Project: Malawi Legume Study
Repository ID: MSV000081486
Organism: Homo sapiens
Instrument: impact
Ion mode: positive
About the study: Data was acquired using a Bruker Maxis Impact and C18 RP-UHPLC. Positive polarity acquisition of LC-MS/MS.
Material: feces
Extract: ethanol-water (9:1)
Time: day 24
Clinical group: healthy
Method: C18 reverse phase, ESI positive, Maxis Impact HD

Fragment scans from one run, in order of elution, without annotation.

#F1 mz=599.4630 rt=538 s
**large, 50-100%** 317.210, 599.463
**medium, 15-50%** 345.237
**small, 0-15%** 87.044, 117.088, 215.137, 233.176, 273.198, 299.196, 302.220, 319.222, 371.252, 543.353, 597.332

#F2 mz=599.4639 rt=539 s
**large, 50-100%** 599.463
**medium, 15-50%** 317.205, 345.237
**small, 0-15%** 117.094, 215.146, 226.948, 233.175, 235.963, 244.164, 299.176, 318.208, 327.224, 597.401, 597.508

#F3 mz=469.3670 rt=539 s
**large, 50-100%** 469.362
**small, 0-15%** 80.949, 101.071, 147.011, 158.087, 190.019, 207.145, 239.148, 252.880, 284.817, 285.818, 353.815, 381.192, 466.528

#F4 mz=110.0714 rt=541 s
**large, 50-100%** 110.070
**medium, 15-50%** 97.010, 106.013
**small, 0-15%** 88.000, 92.048

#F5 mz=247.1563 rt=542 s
**large, 50-100%** 124.087
**small, 0-15%** 80.946, 104.008, 107.060, 124.055, 125.090, 148.086, 165.114, 178.006, 189.115, 205.109, 207.139, 221.185, 228.229

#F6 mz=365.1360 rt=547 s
**large, 50-100%** 365.134
**medium, 15-50%** 158.962
**small, 0-15%** 99.047, 124.052, 137.056, 143.074, 184.890, 189.047, 189.172, 226.930, 226.953, 247.129, 324.329, 363.249

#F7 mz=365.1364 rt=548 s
**large, 50-100%** 365.134
**small, 0-15%** 87.043, 90.976, 158.967, 179.071, 182.892, 225.076, 226.955, 277.152, 284.060, 307.154, 322.178, 325.122, 363.290

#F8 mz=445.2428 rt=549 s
**large, 50-100%** 443.334, 445.239
**small, 0-15%** 104.071, 107.969, 137.059, 165.058, 172.975, 180.072, 184.901, 195.974, 237.109, 400.237, 442.328, 443.286

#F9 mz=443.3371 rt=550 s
**large, 50-100%** 443.334
**small, 0-15%** 101.069, 148.010, 197.077, 204.132, 234.024, 284.164, 319.175, 371.180, 399.240, 436.404, 440.507, 441.313, 441.356

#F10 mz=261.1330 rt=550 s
**large, 50-100%** 261.130
**medium, 15-50%** 90.977
**small, 0-15%** 110.067, 126.021, 127.083, 144.038, 144.084, 167.072, 174.107, 186.085, 191.159, 201.109, 226.142, 246.092

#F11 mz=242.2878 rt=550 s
**large, 50-100%** 242.284
**small, 0-15%** 93.034, 133.102, 136.098, 175.031, 179.977, 184.888, 198.134, 199.099, 215.095, 227.090

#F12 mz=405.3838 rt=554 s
**large, 50-100%** 405.384
**small, 0-15%** 110.151, 124.087, 139.089, 184.883, 191.052, 208.907, 221.108, 231.082, 252.039, 269.143, 340.975, 365.127, 403.395

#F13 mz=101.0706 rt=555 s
**large, 50-100%** 101.071
**small, 0-15%** 83.085

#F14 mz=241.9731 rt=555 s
**large, 50-100%** 107.966, 130.972, 140.075, 147.075, 155.155, 202.132, 203.113, 214.113, 221.124
**medium, 15-50%** 139.088, 175.035, 184.883, 213.992

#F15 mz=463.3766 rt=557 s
**large, 50-100%** 463.375
**medium, 15-50%** 226.953
**small, 0-15%** 90.977, 111.120, 158.967, 169.989, 195.095, 195.969, 240.983, 283.184, 333.281, 337.158, 346.952, 461.254

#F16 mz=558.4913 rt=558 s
**large, 50-100%** 226.952, 266.287, 538.520, 556.534, 558.489
**medium, 15-50%** 109.103, 148.012, 254.247, 264.272, 284.292, 520.520, 539.528, 555.285, 555.445

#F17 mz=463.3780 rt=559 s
**large, 50-100%** 463.376
**small, 0-15%** 90.977, 104.995, 115.114, 158.961, 184.887, 195.972, 226.951, 239.148, 263.959, 329.008, 333.267, 334.283, 353.820

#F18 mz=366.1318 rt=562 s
**large, 50-100%** 366.135
**medium, 15-50%** 89.057, 111.117, 170.025, 184.888, 191.111, 207.096, 213.977, 216.917, 223.099, 235.132, 252.878, 266.753, 287.803

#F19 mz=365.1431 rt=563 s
**large, 50-100%** 365.138
**medium, 15-50%** 158.968, 226.949
**small, 0-15%** 90.972, 123.037, 157.070, 158.944, 190.093, 193.085, 223.118, 299.978, 307.170, 329.192, 363.221

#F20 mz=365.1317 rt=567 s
**large, 50-100%** 90.977, 226.952
**medium, 15-50%** 90.955, 105.032, 158.963, 161.022, 251.093, 263.137, 291.021, 307.153, 308.194, 363.139, 363.180, 363.256

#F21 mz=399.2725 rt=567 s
**large, 50-100%** 85.030, 90.977, 109.095, 124.047, 158.965, 184.888, 196.018, 284.814, 353.207, 355.181, 397.071, 397.186, 397.253, 397.321

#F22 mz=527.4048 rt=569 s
**large, 50-100%** 327.227, 527.404
**medium, 15-50%** 245.150, 250.256, 328.230, 506.488, 507.495
**small, 0-15%** 225.040, 251.255, 255.130, 282.279, 333.005, 524.272, 525.281

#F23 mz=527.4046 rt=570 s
**large, 50-100%** 527.406
**medium, 15-50%** 245.149, 327.229
**small, 0-15%** 226.954, 238.244, 250.254, 251.263, 264.274, 268.262, 328.231, 496.179, 506.494, 525.299, 525.340

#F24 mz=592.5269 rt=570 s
**large, 50-100%** 527.401, 590.515, 592.525
**medium, 15-50%** 245.147, 327.228, 528.401
**small, 0-15%** 177.054, 310.303, 312.297, 328.233, 506.426, 527.344, 589.429, 590.457

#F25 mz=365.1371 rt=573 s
**large, 50-100%** 365.134
**small, 0-15%** 137.060, 158.964, 161.095, 182.086, 210.090, 220.182, 226.949, 277.177, 307.239, 322.187, 362.155, 363.185, 363.206

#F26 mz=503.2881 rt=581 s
**large, 50-100%** 503.283
**medium, 15-50%** 501.330
**small, 0-15%** 106.967, 149.093, 190.010, 234.220, 265.047, 337.098, 358.985, 365.989, 369.003, 399.220, 457.266, 501.263

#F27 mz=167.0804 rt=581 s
**large, 50-100%** 124.088
**medium, 15-50%** 125.084
**small, 0-15%** 84.042, 84.082, 108.066, 113.963, 123.068, 126.070, 126.104, 137.105, 141.070, 148.090, 149.084, 150.061

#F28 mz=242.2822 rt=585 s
**large, 50-100%** 242.282
**small, 0-15%** 120.099, 126.026, 159.089, 162.101, 175.959, 181.060, 188.077

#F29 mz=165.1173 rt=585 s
**large, 50-100%** 124.088
**medium, 15-50%** 148.086
**small, 0-15%** 84.040, 84.063, 107.061, 108.042, 122.084, 123.089, 125.089, 137.106, 163.100

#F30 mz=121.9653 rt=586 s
**large, 50-100%** 121.966, 122.097
**small, 0-15%** 121.077, 122.058, 122.070

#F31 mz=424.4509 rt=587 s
**large, 50-100%** 424.450
**medium, 15-50%** 422.223
**small, 0-15%** 85.025, 133.091, 135.002, 180.986, 181.086, 196.102, 200.195, 223.103, 247.083, 253.145, 380.305, 422.458

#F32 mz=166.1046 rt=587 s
**large, 50-100%** 124.088
**small, 0-15%** 83.066, 125.081, 148.086

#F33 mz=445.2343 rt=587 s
**large, 50-100%** 443.335, 445.237
**small, 0-15%** 83.009, 85.065, 89.058, 139.074, 264.922, 277.043, 343.130, 399.239, 400.239, 401.199, 410.445, 443.231

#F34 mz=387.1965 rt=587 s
**large, 50-100%** 387.195
**medium, 15-50%** 385.258, 385.292
**small, 0-15%** 90.971, 133.080, 137.065, 138.057, 168.043, 215.867, 301.165, 312.146, 353.188, 371.224, 385.221

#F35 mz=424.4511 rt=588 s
**large, 50-100%** 424.450
**small, 0-15%** 133.089, 200.204, 208.911, 228.232, 254.050, 255.138, 258.928, 267.082, 310.315, 326.343, 382.212, 422.221, 422.443

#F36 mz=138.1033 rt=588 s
**large, 50-100%** 138.101
**small, 0-15%** 97.073, 120.080, 125.853

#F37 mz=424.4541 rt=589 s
**large, 50-100%** 424.451
**small, 0-15%** 107.055, 111.082, 135.005, 171.155, 177.091, 268.073, 282.309, 287.129, 292.116, 354.978, 377.324, 405.317, 422.435

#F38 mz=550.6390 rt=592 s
**large, 50-100%** 550.631
**small, 0-15%** 226.963, 251.099, 268.284, 291.052, 298.346, 317.968, 488.280, 507.840, 543.874, 547.250, 547.309, 547.502, 548.365

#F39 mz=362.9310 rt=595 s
**large, 50-100%** 90.978, 226.951
**medium, 15-50%** 158.962, 361.148, 361.361
**small, 0-15%** 104.976, 113.056, 127.078, 153.089, 160.969, 175.108, 227.954, 261.047, 361.187

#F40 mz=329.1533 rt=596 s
**large, 50-100%** 329.156
**medium, 15-50%** 90.977, 105.006, 137.059, 207.125
**small, 0-15%** 107.969, 158.965, 189.068, 197.080, 239.119, 263.003, 273.186, 287.013, 327.262

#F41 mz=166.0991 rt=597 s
**large, 50-100%** 124.087, 166.098
**small, 0-15%** 84.043, 125.073, 148.084, 151.022

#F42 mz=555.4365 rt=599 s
**large, 50-100%** 555.438
**medium, 15-50%** 327.224
**small, 0-15%** 264.264, 273.178, 274.186, 328.234, 355.197, 534.527, 552.439, 552.636, 553.276, 553.351, 553.465, 553.844

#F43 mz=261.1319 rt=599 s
**large, 50-100%** 90.976, 97.101, 126.027, 148.011, 149.057, 176.143, 217.158, 245.163
**medium, 15-50%** 182.153, 229.126

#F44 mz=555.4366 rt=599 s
**large, 50-100%** 555.436
**medium, 15-50%** 273.181, 327.229
**small, 0-15%** 274.181, 307.147, 313.289, 328.230, 484.198, 491.309, 507.840, 552.638, 553.224, 553.348, 553.860

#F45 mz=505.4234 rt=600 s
**large, 50-100%** 503.286, 505.426
**medium, 15-50%** 457.280
**small, 0-15%** 135.000, 147.016, 230.980, 243.132, 311.128, 354.237, 399.232, 400.244, 457.065, 502.388, 503.392

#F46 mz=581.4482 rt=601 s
**large, 50-100%** 327.228, 581.447
**medium, 15-50%** 299.197
**small, 0-15%** 119.088, 207.052, 215.051, 223.093, 229.143, 264.268, 300.205, 328.226, 356.346, 559.548, 579.378

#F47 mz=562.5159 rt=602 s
**large, 50-100%** 559.469, 560.472, 562.518
**medium, 15-50%** 559.382, 560.390
**small, 0-15%** 83.085, 123.046, 277.211, 516.317, 559.708, 560.344

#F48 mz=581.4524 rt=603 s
**large, 50-100%** 581.451
**medium, 15-50%** 299.196, 327.227
**small, 0-15%** 93.070, 169.129, 195.101, 293.099, 300.195, 303.230, 328.229, 329.233, 456.181, 578.653, 579.284

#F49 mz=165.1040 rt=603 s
**large, 50-100%** 124.087
**small, 0-15%** 123.093, 124.050, 125.070, 148.087, 149.089

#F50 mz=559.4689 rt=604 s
**large, 50-100%** 559.467
**medium, 15-50%** 263.233, 556.445, 557.505
**small, 0-15%** 87.043, 141.163, 145.079, 245.228, 265.251, 328.233, 512.285, 527.494, 557.287, 557.437

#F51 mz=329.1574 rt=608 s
**large, 50-100%** 329.159
**medium, 15-50%** 90.978, 207.124
**small, 0-15%** 85.104, 95.041, 137.048, 158.963, 165.112, 191.014, 266.217, 271.097, 283.144, 286.175, 327.217

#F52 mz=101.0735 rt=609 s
**large, 50-100%** 101.071
**small, 0-15%** 83.085

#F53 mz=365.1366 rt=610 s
**large, 50-100%** 365.136
**medium, 15-50%** 90.977
**small, 0-15%** 101.073, 158.963, 159.967, 196.072, 221.082, 221.114, 226.954, 233.078, 249.110, 279.161, 299.362, 363.190

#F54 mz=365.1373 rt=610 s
**large, 50-100%** 365.137
**small, 0-15%** 80.945, 90.977, 148.011, 158.966, 161.021, 162.991, 177.070, 195.096, 243.108, 250.222, 305.142, 306.150, 331.203

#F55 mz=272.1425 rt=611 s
**large, 50-100%** 230.141
**medium, 15-50%** 148.088, 231.118, 231.146, 266.216, 270.276
**small, 0-15%** 120.988, 149.084, 161.112, 168.083, 172.847, 190.097, 195.184, 201.012

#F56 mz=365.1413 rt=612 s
**large, 50-100%** 365.137
**medium, 15-50%** 226.951
**small, 0-15%** 90.976, 101.072, 158.963, 179.073, 184.895, 220.180, 239.079, 243.102, 293.152, 323.153, 363.220, 363.300

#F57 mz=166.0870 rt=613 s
**large, 50-100%** 124.087
**small, 0-15%** 124.063, 125.083, 148.088

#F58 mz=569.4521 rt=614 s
**large, 50-100%** 569.454
**medium, 15-50%** 287.196, 327.224
**small, 0-15%** 101.071, 158.965, 233.023, 282.303, 283.283, 328.228, 566.543, 566.581, 567.283, 567.326, 567.364

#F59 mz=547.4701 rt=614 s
**large, 50-100%** 547.468
**small, 0-15%** 87.045, 117.092, 179.072, 195.976, 213.928, 298.349, 299.350, 303.959, 489.326, 491.251, 544.270, 545.365, 545.463

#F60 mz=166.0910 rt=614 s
**large, 50-100%** 124.087
**small, 0-15%** 84.046, 107.060, 125.086, 148.081

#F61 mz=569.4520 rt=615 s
**large, 50-100%** 327.228, 569.453
**medium, 15-50%** 287.198, 567.290, 567.895
**small, 0-15%** 158.968, 226.945, 235.129, 279.161, 284.298, 313.172, 504.985, 567.368, 567.508

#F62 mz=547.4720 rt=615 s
**large, 50-100%** 547.475
**medium, 15-50%** 191.031, 235.969, 298.348, 305.246, 403.315, 544.423, 545.353, 545.403
**small, 0-15%** 87.045, 169.033, 179.098, 295.160, 358.107

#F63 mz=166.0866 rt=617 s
**large, 50-100%** 124.087
**medium, 15-50%** 125.073
**small, 0-15%** 83.062, 84.042, 148.089, 149.092, 149.108

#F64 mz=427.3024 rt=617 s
**large, 50-100%** 427.304
**medium, 15-50%** 90.976, 226.949
**small, 0-15%** 123.040, 158.963, 191.016, 193.120, 223.096, 226.923, 289.184, 389.238, 405.421, 425.223, 425.283

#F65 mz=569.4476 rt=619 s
**large, 50-100%** 569.448
**medium, 15-50%** 90.976, 226.953, 287.193, 313.217, 327.232, 328.230
**small, 0-15%** 137.057, 259.137, 273.177, 301.211, 567.285, 567.387, 567.877

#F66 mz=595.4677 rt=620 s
**large, 50-100%** 313.211, 595.471
**medium, 15-50%** 195.975, 263.955, 314.216, 327.228, 331.946, 504.931, 593.335
**small, 0-15%** 151.069, 207.106, 235.961, 310.307, 436.947

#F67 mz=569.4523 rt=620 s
**large, 50-100%** 569.447
**medium, 15-50%** 267.122, 283.285, 313.216, 327.226, 567.869
**small, 0-15%** 226.951, 301.218, 312.905, 362.930, 366.160, 538.204, 565.707, 567.299

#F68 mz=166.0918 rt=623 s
**large, 50-100%** 124.087
**small, 0-15%** 83.058, 107.059, 124.057, 125.070, 125.089, 148.085

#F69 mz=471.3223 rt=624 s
**large, 50-100%** 122.032, 135.002, 193.074, 244.988, 276.025, 307.035, 337.110, 345.151, 345.240, 401.082, 468.331, 469.234, 469.259
**medium, 15-50%** 260.990

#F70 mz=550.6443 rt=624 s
**large, 50-100%** 175.024, 200.119, 264.272, 296.779, 299.356, 414.981, 477.300, 509.742, 536.535, 547.348, 548.287, 548.351, 548.383, 548.539

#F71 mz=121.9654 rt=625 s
**large, 50-100%** 121.964
**medium, 15-50%** 117.078, 120.054

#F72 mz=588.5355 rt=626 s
**large, 50-100%** 588.529
**small, 0-15%** 123.081, 138.980, 158.938, 211.102, 217.045, 237.972, 307.260, 334.051, 340.189, 478.100, 494.883, 586.481, 586.558

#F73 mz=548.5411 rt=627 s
**large, 50-100%** 264.269, 548.536
**medium, 15-50%** 101.114, 116.996, 168.041, 200.122, 229.117, 236.237, 265.274, 282.280, 298.345, 545.376, 546.387, 546.806

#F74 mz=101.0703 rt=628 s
**large, 50-100%** 101.071
**small, 0-15%** 83.089

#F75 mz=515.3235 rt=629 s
**large, 50-100%** 101.071, 123.042, 195.976, 308.982, 345.014, 513.269, 513.513
**medium, 15-50%** 168.042, 170.031, 205.038, 227.958, 256.264, 365.262, 493.238

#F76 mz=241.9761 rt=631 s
**large, 50-100%** 85.103, 90.969, 107.972, 148.083, 172.975, 173.997, 175.040, 179.109, 184.977, 191.999, 201.077, 201.104, 214.986
